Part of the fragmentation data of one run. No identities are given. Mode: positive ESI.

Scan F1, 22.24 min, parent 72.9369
50.0871:22 55.0536:100 55.5448:6 55.9346:62 55.9583:2 56.9633:33 58.0470:3 58.9675:28 60.9752:3 60.9856:9 72.9380:22

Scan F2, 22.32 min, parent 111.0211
60.9862:21 62.9871:13 63.0001:7 65.9810:2 69.9840:3 75.0019:100 78.9842:3 78.9954:3 83.0486:2 90.9993:2 92.9481:3 93.0119:32 100.9973:3

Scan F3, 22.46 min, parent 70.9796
50.0007:6 56.5077:27 70.9799:100

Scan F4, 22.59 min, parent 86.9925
68.9822:50 69.0066:1 86.9927:100

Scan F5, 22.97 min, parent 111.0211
60.9848:4 69.0690:4 75.0019:5 83.0457:2 93.0126:100 111.0219:51

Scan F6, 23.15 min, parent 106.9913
60.9870:32 62.9811:4 75.0013:13 77.0174:35 78.9966:53 84.9603:4 87.9904:3 88.9527:40 88.9906:100 89.0175:19 93.0136:7 105.0087:6 106.9934:46

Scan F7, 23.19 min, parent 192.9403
72.9343:9 74.9507:5 84.9592:100 88.9820:11 93.0117:6 100.9325:30 112.9639:15 112.9850:2 114.9593:5 114.9859:12 118.9408:17 131.0100:8 134.9202:3 135.0420:7 138.9624:2 146.9855:7 150.9146:3 150.9783:13 156.9571:35 156.9749:9 160.9837:14 172.9356:6 174.9354:6 174.9657:23 192.9373:2

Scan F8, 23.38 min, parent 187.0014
106.9402:4 136.9271:7 138.9822:13 150.9085:9 154.9821:41 154.9977:29 155.0475:1 156.8881:6 158.9094:4 159.0132:8 166.9596:20 166.9902:3 167.0097:1 168.9239:23 168.9711:28 168.9867:14 170.9404:6 172.9822:2 175.0215:5 187.0023:100

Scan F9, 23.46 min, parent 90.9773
60.9540:1 62.9828:49 63.0227:35 65.9730:5 67.9722:13 68.9832:8 69.0269:1 84.9592:1 85.0906:1 88.9509:16 90.9771:100

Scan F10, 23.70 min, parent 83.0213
53.0366:26 80.9783:100

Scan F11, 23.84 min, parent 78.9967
59.0079:1 60.9563:4 60.9852:33 61.6423:2 61.8827:1 78.9957:100

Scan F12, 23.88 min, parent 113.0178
68.9801:8 75.0032:2 84.9598:31 87.9372:8 90.9789:2 92.9923:4 95.0078:77 98.9730:5 113.0190:100

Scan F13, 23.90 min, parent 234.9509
70.0876:6 98.9426:19 116.9323:9 117.9521:13 142.9979:11 154.9518:4 160.9220:18 164.9438:14 168.8648:8 170.9148:9 180.9218:9 188.9046:2 190.8775:19 198.9315:100 198.9930:2 199.8371:4 202.9391:8 206.9330:5 216.9421:32

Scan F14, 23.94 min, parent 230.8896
84.9619:23 111.1121:3 155.1818:13 169.9194:14 170.9854:7 184.8594:6 194.9325:3 198.9587:11 198.9874:45 199.0567:5 210.9028:20 211.8316:6 212.8796:7 212.9457:100 212.9969:12 220.0890:3 221.9041:10 230.8896:52

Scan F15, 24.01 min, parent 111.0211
75.0013:4 84.9599:3 93.0125:100 102.0225:3 111.0227:52

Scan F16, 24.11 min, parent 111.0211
60.9851:2 62.9804:3 63.0010:3 83.0103:5 93.0127:100 111.0232:67

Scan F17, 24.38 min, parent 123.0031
60.9380:4 60.9852:5 78.9513:2 84.9625:2 86.9921:14 87.0122:1 92.9931:3 94.9545:4 95.0079:53 104.9561:9 104.9765:10 105.0088:9 105.0335:1 123.0028:100

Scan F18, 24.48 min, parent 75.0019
56.9671:100 57.0047:2 58.9574:7 60.0027:43 60.9655:47 65.6382:15 75.0037:75

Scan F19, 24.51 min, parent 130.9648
84.9596:100 86.9535:5 86.9723:11 100.9324:6 102.9714:4 102.9959:6 112.9686:4 112.9818:2 130.9641:42

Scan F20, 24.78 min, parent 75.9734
75.9452:100 75.9742:13 76.0730:14 76.0937:1 76.1240:2

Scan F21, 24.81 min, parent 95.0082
62.9864:1 64.9970:12 74.9993:13 76.9945:6 92.9891:4 95.0080:100

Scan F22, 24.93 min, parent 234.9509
84.9581:16 144.9352:14 170.9318:4 170.9942:2 180.9151:15 184.9781:3 188.9446:7 198.9294:100 198.9688:4 202.9221:8 203.0141:3 216.9044:16 216.9419:34 217.8552:3 220.9256:21 220.9414:7

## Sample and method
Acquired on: 6545 Q-TOF LC/MS
Sample: run type: blank
Dataset: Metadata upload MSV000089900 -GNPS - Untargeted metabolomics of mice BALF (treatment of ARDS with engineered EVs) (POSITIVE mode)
